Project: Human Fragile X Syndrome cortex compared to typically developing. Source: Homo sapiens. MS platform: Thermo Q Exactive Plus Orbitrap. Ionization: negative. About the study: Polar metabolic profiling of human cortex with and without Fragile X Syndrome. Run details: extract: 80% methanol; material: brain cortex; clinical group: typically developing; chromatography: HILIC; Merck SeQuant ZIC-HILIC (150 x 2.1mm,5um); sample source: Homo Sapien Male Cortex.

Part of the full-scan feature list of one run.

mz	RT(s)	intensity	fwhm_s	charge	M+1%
168.018	451	8.6e4	16	-	-
289.007	451	6.8e4	14	-	-
426.994	451	5.6e4	12	1	16
185.117	451	5.0e4	147	-	-
267.013	451	4.3e4	12	-	-
186.078	451	4.1e4	7	-	-
133.051	451	3.8e4	9	-	-
211.001	453	1.7e5	15	-	-
189.003	453	1.2e5	17	-	-
78.958	453	1.2e5	6	-	-
359.048	453	3.9e4	12	-	-
154.946	454	1.6e5	22	-	-
307.067	454	1.1e5	12	-	-
191.055	454	1.0e5	15	-	-
135.024	454	4.7e4	10	-	-
199.001	454	3.7e4	13	-	-
536.139	456	1.0e5	10	1	22
420.083	456	7.4e4	12	1	12
74.992	456	6.8e4	27	-	-
435.108	456	5.6e4	10	-	-
78.966	456	5.5e4	104	-	-
253.093	456	5.3e4	15	-	-
141.993	456	4.1e4	10	-	-
324.099	457	3.4e5	14	-	-
162.022	457	5.5e4	13	-	-
234.098	457	5.1e4	13	-	-
333.069	457	4.2e4	10	-	-
320.092	457	2.3e5	19	1	14
369.121	457	2.1e5	13	1	14
444.082	457	4.8e4	11	1	15
179.055	458	2.5e5	23	-	-
203.053	458	2.4e5	13	-	-
145.061	458	1.4e5	19	-	-
83.024	458	1.2e5	7	-	-
353.090	458	1.1e5	30	-	-
84.044	458	9.9e4	16	-	-
232.094	458	7.9e4	36	-	-
363.074	458	6.1e4	10	-	-
130.040	458	5.6e4	7	-	-
441.001	458	4.0e4	12	-	-
